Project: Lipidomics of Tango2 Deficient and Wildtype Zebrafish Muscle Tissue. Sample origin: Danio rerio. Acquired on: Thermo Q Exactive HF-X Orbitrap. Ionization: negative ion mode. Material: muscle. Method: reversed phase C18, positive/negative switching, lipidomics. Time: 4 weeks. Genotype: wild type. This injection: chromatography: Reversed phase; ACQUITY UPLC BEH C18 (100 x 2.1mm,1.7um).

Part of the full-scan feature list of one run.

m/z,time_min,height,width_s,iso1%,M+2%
339.2000,13.53,3.2e5,31,-,-
801.8099,13.55,3.8e6,7,63,19
662.6473,13.55,3.8e6,12,56,-
735.4806,13.55,3.1e6,31,-,-
996.7680,13.55,2.0e6,11,64,-
831.6664,13.55,8.7e5,5,-,-
1160.3297,13.55,6.2e5,7,-,-
1210.3496,13.55,6.0e5,8,126,-
936.7472,13.55,5.6e5,7,-,-
999.7662,13.55,4.3e5,8,-,-
1160.8292,13.55,3.8e5,9,-,-
592.6131,13.55,3.7e5,16,-,-
320.9964,13.55,3.4e5,5,-,-
919.1685,13.55,3.1e5,7,-,-
747.4778,13.57,2.8e6,13,102,-
631.6056,13.57,1.4e6,5,-,-
692.6575,13.57,1.2e6,5,-,-
1174.8440,13.57,9.3e5,7,-,-
911.1446,13.57,4.2e5,20,-,-
1535.9303,13.57,3.0e5,12,-,-
918.7196,13.60,5.1e6,11,66,-
858.6994,13.60,2.7e6,5,52,-
934.7075,13.60,2.5e6,7,62,50
961.7268,13.60,1.5e6,11,80,-
1172.3376,13.60,1.1e6,8,121,-
914.7710,13.60,9.9e5,5,-,-
862.5801,13.60,9.1e5,11,-,-
1197.3447,13.60,7.5e5,7,151,-
1184.8405,13.60,6.9e5,12,152,-
990.7915,13.60,5.9e5,16,-,-
1012.7198,13.60,4.5e5,5,-,-
846.0822,13.60,4.2e5,43,-,-
1544.8702,13.60,3.6e5,9,-,-
806.4991,13.60,3.5e5,17,-,-
982.7891,13.62,2.3e6,7,58,-
863.5278,13.62,1.7e6,11,-,-
908.7570,13.62,1.5e6,7,50,-
716.5559,13.62,1.0e6,8,-,-
711.6731,13.62,7.2e5,4,-,-
664.6602,13.62,6.5e5,15,-,-
754.6959,13.62,6.0e5,7,-,-
1159.8298,13.62,4.8e5,11,-,-
673.4830,13.62,3.7e5,23,-,-
1546.9859,13.64,1.5e6,15,95,-
863.5081,13.64,1.3e6,19,-,-
1040.8062,13.64,1.1e6,7,72,-
708.6894,13.64,1.1e6,9,68,-
760.4876,13.64,1.1e6,13,-,-
1408.9404,13.64,9.0e5,19,-,-
941.7735,13.64,8.2e5,7,-,-
1008.8047,13.64,6.1e5,9,88,-
863.5991,13.64,5.7e5,25,-,-
855.0931,13.64,4.4e5,44,-,-
772.4872,13.64,4.2e5,8,-,-
1571.9962,13.64,3.7e5,11,-,-
415.0173,13.64,3.6e5,31,-,-
735.9822,13.66,3.2e6,16,-,-
882.6977,13.66,2.8e6,7,56,-
952.7757,13.66,1.1e6,15,73,-
815.8236,13.66,9.0e5,7,83,-
1016.8062,13.66,5.6e5,17,-,-
901.8998,13.66,5.3e5,17,-,-
978.7945,13.66,5.2e5,9,79,-
729.6182,13.66,4.6e5,27,-,-
341.0029,13.66,3.2e5,11,-,-
776.5591,13.66,3.1e5,15,-,-
808.5146,13.66,3.0e5,13,-,-
1765.9534,13.69,5.1e5,55,-,-
1027.8685,13.69,3.6e5,23,-,-
1007.2600,13.69,3.1e5,7,-,-
915.7571,13.71,4.9e6,7,62,21
855.7355,13.71,3.5e6,7,58,-
928.7494,13.71,3.2e6,7,63,-
748.6841,13.71,2.2e6,7,49,-
702.6787,13.71,2.1e6,5,-,-
760.9909,13.71,1.8e6,11,-,-
920.7238,13.71,1.3e6,12,36,-
1074.8163,13.71,8.8e5,7,-,-
905.7278,13.71,5.3e5,5,-,-
716.4729,13.71,4.0e5,9,126,-
746.6148,13.71,3.7e5,13,-,-
856.6831,13.73,4.5e6,7,61,-
1433.9536,13.73,3.9e6,13,76,-
1459.9691,13.73,2.7e6,16,73,-
1483.9724,13.73,1.9e6,15,88,-
1034.8198,13.73,1.8e6,8,49,-
1407.9343,13.73,9.4e5,17,-,-
985.7706,13.73,9.4e5,8,-,-
1100.8301,13.73,9.1e5,5,-,-
1465.9770,13.73,6.6e5,39,-,-
1042.8209,13.73,5.3e5,11,-,-
1527.9928,13.73,4.7e5,12,92,-
706.6730,13.73,4.1e5,8,-,-
808.7408,13.73,4.1e5,8,-,-
216.9829,13.73,4.0e5,70,-,-
223.0283,13.73,3.6e5,57,-,-
919.1674,13.73,3.5e5,5,-,-
793.5599,13.73,3.5e5,8,-,-
1395.9353,13.75,2.0e6,12,84,-
863.5572,13.75,1.1e6,11,-,-
1013.7844,13.75,1.1e6,5,85,-
984.7657,13.75,9.1e5,7,-,-
1509.9858,13.75,7.4e5,16,109,-
899.8808,13.75,6.0e5,12,50,-
722.6692,13.78,6.2e6,7,51,17
676.6633,13.78,4.4e6,7,44,-
861.6124,13.78,3.8e5,7,-,-
958.7513,13.80,3.9e6,11,71,19
866.7488,13.80,3.5e6,7,64,19
912.7542,13.80,3.4e6,5,54,20
738.7010,13.80,1.0e6,5,-,-
902.7237,13.80,8.3e5,5,-,-
872.7124,13.80,6.1e5,8,-,-
1546.8861,13.80,5.2e5,12,122,-
1508.9751,13.80,4.9e5,25,-,-
822.5319,13.80,3.0e5,17,-,-
1453.9776,13.82,2.3e6,12,91,44
932.7369,13.82,1.8e6,9,54,-
896.7579,13.82,1.8e6,9,61,-
898.7290,13.82,1.5e6,11,-,-
710.4734,13.82,1.0e6,17,-,-
1173.8459,13.82,5.9e5,11,127,-
879.5026,13.82,3.7e5,12,-,-
1199.3526,13.84,6.6e5,15,-,-
1161.3362,13.84,5.3e5,11,162,-
929.7724,13.84,4.9e5,7,-,-
440.9966,13.84,3.9e5,36,-,-
1427.9640,13.84,3.8e5,8,-,-
341.0030,13.84,3.4e5,19,-,-
966.7920,13.86,4.7e6,5,59,24
218.8555,13.86,1.5e6,35,-,-
1409.9530,13.86,1.2e6,20,-,-
941.7338,13.86,1.1e6,5,-,-
1480.9963,13.86,1.0e6,9,49,-
940.7783,13.86,1.0e6,8,-,-
992.8070,13.86,9.7e5,7,62,-
633.6575,13.86,7.4e5,11,-,-
704.4755,13.86,6.3e5,94,-,-
279.2329,13.86,3.8e5,15,-,-
471.0246,13.86,3.4e5,37,-,-
710.9744,13.89,8.7e5,15,-,-
1186.8520,13.89,6.3e5,15,125,-
748.4878,13.91,4.9e6,12,89,-
717.4833,13.91,7.0e5,24,108,-
729.4825,13.91,6.3e5,25,-,-
1165.7141,13.91,6.2e5,15,81,-
916.7143,13.91,6.2e5,9,-,-
761.4946,13.93,1.4e6,13,91,-
873.8677,13.93,1.3e6,7,57,-
864.5388,13.93,5.6e5,9,-,-
870.6966,13.93,4.8e5,11,-,-
722.7058,13.93,4.1e5,5,-,-
823.0544,13.93,3.2e5,15,-,-
231.9319,13.95,6.1e6,95,-,-
998.7814,13.95,2.8e6,7,51,24
938.7616,13.95,1.0e6,7,-,-
1187.8561,13.95,8.0e5,15,80,-
1174.8476,13.95,7.4e5,20,103,-
806.5880,13.95,6.3e5,45,-,-
221.8423,13.95,4.7e5,12,-,-
1199.8567,13.95,4.2e5,13,204,-
361.0095,13.95,3.0e5,12,-,-
558.0394,13.95,3.0e5,44,-,-
861.6797,13.97,4.8e6,5,-,-
1525.0020,13.97,3.5e6,20,68,-
843.8561,13.97,2.7e6,8,67,19
774.5442,13.97,1.3e6,24,53,-
742.5406,13.97,1.2e6,17,57,-
883.5372,13.97,1.2e6,17,67,-
826.5615,13.97,1.1e6,17,42,-
876.5773,13.97,7.9e5,15,58,-
768.5564,13.97,7.4e5,20,-,-
793.5618,13.97,6.2e5,19,-,-
1212.3606,13.97,6.1e5,13,-,-
864.5759,13.97,5.9e5,28,54,-
776.5576,13.97,5.9e5,16,-,-
257.8192,13.97,5.6e5,12,-,-
730.4895,13.97,5.4e5,20,-,-
833.6148,13.97,5.3e5,23,-,-
831.5984,13.97,5.2e5,39,-,-
767.5459,13.97,4.9e5,55,-,-
847.6638,13.97,4.4e5,5,-,-
758.5717,13.97,4.3e5,20,-,-
818.5959,13.97,4.1e5,17,-,-
1193.7435,13.97,3.3e5,5,-,-
488.1864,13.97,3.0e5,24,-,-
1435.9676,14.00,3.5e6,17,85,-
764.5243,14.00,1.3e6,8,50,-
619.6416,14.00,9.9e5,20,45,-
886.5539,14.00,9.0e5,12,-,-
1410.9552,14.00,9.0e5,20,-,-
1010.8179,14.00,6.1e5,5,-,-
746.5160,14.00,5.8e5,24,-,-
736.6842,14.00,5.6e5,11,46,-
954.7932,14.00,5.2e5,7,-,-
962.7363,14.00,5.1e5,5,-,-
980.8105,14.00,4.5e5,7,-,-
1371.9353,14.00,4.0e5,9,-,-
946.7514,14.02,3.9e6,7,50,23
912.7442,14.02,2.8e6,8,57,-
886.7292,14.02,1.4e6,7,60,-
851.5657,14.02,1.2e6,25,-,-
1550.0080,14.02,6.8e5,31,68,-
887.8809,14.02,4.5e5,7,-,-
801.5496,14.02,4.3e5,5,-,-
848.5481,14.02,4.3e5,28,-,-
1365.9800,14.02,4.2e5,33,-,-
746.5672,14.02,3.1e5,12,-,-
730.9894,14.04,7.2e5,11,-,-
605.6259,14.04,4.8e5,24,-,-
695.4677,14.04,3.5e5,13,-,-
743.4940,14.04,3.0e5,5,-,-
218.8522,14.06,1.2e6,24,-,-
748.6179,14.06,6.9e5,5,-,-
822.7573,14.06,3.8e5,7,-,-
861.0565,14.06,3.2e5,8,-,-
1461.9837,14.08,2.9e6,15,86,-
1397.9507,14.08,2.2e6,12,76,-
1485.9866,14.08,1.9e6,13,98,83
711.4797,14.08,1.5e6,20,-,-
910.7290,14.08,9.0e5,5,-,-
749.6223,14.08,6.0e5,5,-,-
857.8717,14.08,5.7e5,5,-,-
599.0502,14.08,5.4e5,19,-,-
1188.8654,14.08,4.7e5,19,-,-
1456.9957,14.11,1.8e6,12,-,-
1512.0012,14.11,9.2e5,12,81,53
863.6208,14.11,7.2e5,23,-,-
1201.8731,14.11,5.0e5,20,-,-
910.7780,14.11,4.4e5,7,-,-
742.4886,14.11,4.4e5,24,-,-
1548.9005,14.11,4.4e5,13,-,-
223.0282,14.11,3.8e5,60,-,-
279.2332,14.11,3.2e5,23,-,-
884.7139,14.13,1.6e6,7,55,-
1168.7292,14.13,7.4e5,21,-,-
1128.8613,14.13,7.3e5,5,-,-
1175.8554,14.13,7.1e5,28,73,-
943.7892,14.13,6.3e5,7,-,-
716.5268,14.13,3.8e5,17,-,-
986.7824,14.15,6.8e5,11,78,-
1162.8511,14.15,4.9e5,11,-,-
919.1670,14.15,4.7e5,20,-,-
1483.0105,14.17,7.1e5,11,49,-
1549.9055,14.17,4.9e5,11,-,-
729.9833,14.17,4.1e5,31,-,-
1411.9663,14.20,1.1e6,24,89,-
1163.8555,14.20,6.7e5,16,123,-
864.5361,14.20,6.4e5,27,-,-
218.8554,14.22,1.4e6,27,-,-
862.5833,14.22,1.2e6,7,-,-
1167.7291,14.22,1.1e6,15,-,-
994.8240,14.22,7.1e5,5,-,-
705.4834,14.22,5.1e5,44,100,-
420.9903,14.22,4.3e5,104,-,-
743.9969,14.22,3.7e5,21,-,-
749.9984,14.24,2.3e6,12,86,-
711.9829,14.24,1.2e6,19,-,-
731.4968,14.24,9.4e5,16,-,-
1176.8648,14.24,7.8e5,17,74,-
341.1092,14.24,5.3e5,15,-,-
924.7409,14.24,4.4e5,8,-,-
1195.7545,14.24,3.3e5,9,-,-
281.2487,14.26,4.7e5,64,-,-
229.9373,14.26,3.8e5,50,-,-
249.9783,14.26,3.1e5,31,-,-
718.4896,14.28,1.2e6,12,85,-
763.0057,14.28,7.0e5,16,-,-
1189.3691,14.28,6.3e5,15,88,-
1193.7442,14.28,4.6e5,16,-,-
1437.9844,14.31,2.6e6,23,86,-
915.9137,14.31,1.1e6,7,63,-
395.0111,14.31,3.1e5,52,-,-
790.5421,14.33,4.3e6,15,-,-
850.5645,14.33,3.0e6,8,52,-
1463.9990,14.33,2.4e6,19,98,-
885.5520,14.33,2.2e6,7,-,-
762.5076,14.33,2.1e6,35,60,-
766.5418,14.33,1.7e6,7,39,-
742.5397,14.33,1.5e6,9,-,-
792.5544,14.33,1.3e6,9,-,-
1527.0154,14.33,1.3e6,35,64,-
878.5950,14.33,1.2e6,5,-,-
800.5470,14.33,1.2e6,9,-,-
740.5241,14.33,1.0e6,9,-,-
909.5508,14.33,9.5e5,8,-,-
829.5801,14.33,7.3e5,20,-,-
877.5799,14.33,6.5e5,11,-,-
772.5885,14.33,6.3e5,36,-,-
765.5269,14.33,6.3e5,5,-,-
775.5505,14.33,6.2e5,8,67,-
716.5264,14.33,5.8e5,11,-,-
825.5508,14.33,5.7e5,12,-,-
874.5625,14.33,5.4e5,39,-,-
718.5391,14.33,5.1e5,74,-,-
793.0644,14.33,3.3e5,13,-,-
1489.0050,14.35,1.1e6,17,-,-
675.7042,14.35,7.4e5,12,-,-
1177.8708,14.35,6.4e5,21,-,-
1075.0771,14.35,6.1e5,37,-,-
743.4965,14.35,4.9e5,8,-,-
235.9262,14.35,4.4e5,15,-,-
311.1689,14.35,3.5e5,11,-,-
381.0163,14.35,3.4e5,9,-,-
885.9024,14.37,2.5e6,5,65,19
1491.0184,14.37,7.3e5,12,-,-
1190.8756,14.37,4.7e5,15,-,-
301.6933,14.40,6.9e5,19,-,-
1365.9801,14.40,4.1e5,23,-,-
699.9816,14.40,4.0e5,13,-,-
746.6158,14.40,3.2e5,7,-,-
725.4947,14.42,6.8e6,35,90,-
712.4892,14.42,1.6e6,27,88,-
1000.7991,14.42,9.2e5,8,74,-
974.7811,14.42,7.1e5,7,-,-
911.1436,14.42,4.3e5,18,-,-
553.8407,14.42,4.0e5,78,-,-
1399.9653,14.44,1.9e6,13,72,-
1458.0078,14.44,1.4e6,12,80,-
661.6894,14.44,1.0e6,17,47,-
1413.9813,14.44,9.5e5,13,-,-
1490.0162,14.44,9.5e5,19,-,-
1169.7437,14.44,8.3e5,54,68,-
1529.0296,14.44,5.0e5,33,-,-
863.6312,14.44,4.9e5,19,-,-
1514.0147,14.44,4.6e5,15,-,-
1178.3744,14.44,4.5e5,20,-,-
745.4818,14.44,4.1e5,9,-,-
1504.0255,14.46,3.1e6,12,55,-
232.9317,14.46,6.8e5,35,-,-
899.9205,14.46,6.1e5,5,-,-
1484.0236,14.46,6.1e5,11,83,-
301.6679,14.46,5.0e5,13,-,-
1027.8692,14.46,3.7e5,8,-,-
647.6732,14.48,4.8e5,21,-,-
695.4672,14.48,3.4e5,12,-,-
1439.9976,14.51,1.8e6,29,83,-
1414.9861,14.51,6.5e5,31,-,-
738.5031,14.53,3.6e6,35,75,-
891.8145,14.53,1.1e6,5,-,-
751.5088,14.53,9.3e5,19,84,-
733.0048,14.53,4.8e5,25,-,-
1507.0338,14.53,3.6e5,9,-,-
1172.7602,14.53,3.4e5,18,-,-
320.9964,14.53,3.3e5,21,-,-
1166.8780,14.55,4.5e5,13,-,-
706.4885,14.55,4.1e5,33,-,-
235.9261,14.55,3.2e5,19,-,-
861.6254,14.57,4.6e5,19,-,-
722.9759,14.57,3.0e5,7,-,-
925.7538,14.59,7.4e5,8,-,-
1236.9543,14.59,6.2e5,5,99,-
1765.9528,14.59,5.8e5,43,-,-
385.0090,14.59,3.0e5,68,-,-
719.4961,14.62,6.6e5,19,75,-
855.0929,14.62,4.2e5,87,-,-
732.5046,14.64,8.3e5,20,-,-
218.8501,14.64,6.5e5,9,-,-
1179.3846,14.64,4.4e5,12,-,-
957.9630,14.66,9.7e5,7,65,-
824.5465,14.66,8.7e5,13,35,-
765.5267,14.66,5.9e5,12,-,-
415.0167,14.66,3.6e5,45,-,-
853.5845,14.66,3.3e5,13,-,-
833.6163,14.66,3.0e5,13,-,-
452.0243,14.66,3.0e5,28,-,-
827.5660,14.68,6.4e5,11,-,-
788.5224,14.68,5.6e5,15,-,-
746.5167,14.68,5.2e5,24,-,-
1459.0149,14.68,4.6e5,12,92,-
877.5790,14.68,4.0e5,11,-,-
323.0120,14.68,3.9e5,24,-,-
676.7087,14.68,3.6e5,27,-,-
801.5483,14.68,3.5e5,17,-,-
216.9891,14.68,3.1e5,13,-,-
775.5492,14.68,3.1e5,9,-,-
222.8297,14.70,3.0e5,13,-,-
1466.0111,14.73,1.4e6,35,61,-
1495.9669,14.73,5.2e5,12,-,-
1469.9509,14.73,4.3e5,12,87,-
885.9007,14.73,3.3e5,11,-,-
697.4823,14.73,3.3e5,8,-,-
727.0058,14.75,1.8e6,28,44,-
927.9502,14.75,1.7e6,8,61,-
713.4951,14.75,1.2e6,37,-,-
863.6167,14.75,8.2e5,13,-,-
511.0377,14.75,3.7e5,45,-,-
701.5147,14.75,3.6e5,16,-,-
704.4752,14.75,3.2e5,17,-,-
866.1233,14.75,3.2e5,11,-,-
1401.9817,14.77,1.6e6,15,79,-
839.0895,14.77,5.9e5,115,-,-
519.0250,14.77,3.7e5,9,-,-
299.9190,14.77,3.2e5,29,-,-
1455.0172,14.79,6.5e6,15,49,-
1427.9979,14.79,5.0e6,15,81,-
1506.0407,14.79,9.2e5,36,71,-
218.8629,14.79,4.7e5,9,-,-
878.4980,14.79,3.9e5,15,-,-
911.1449,14.79,3.4e5,13,-,-
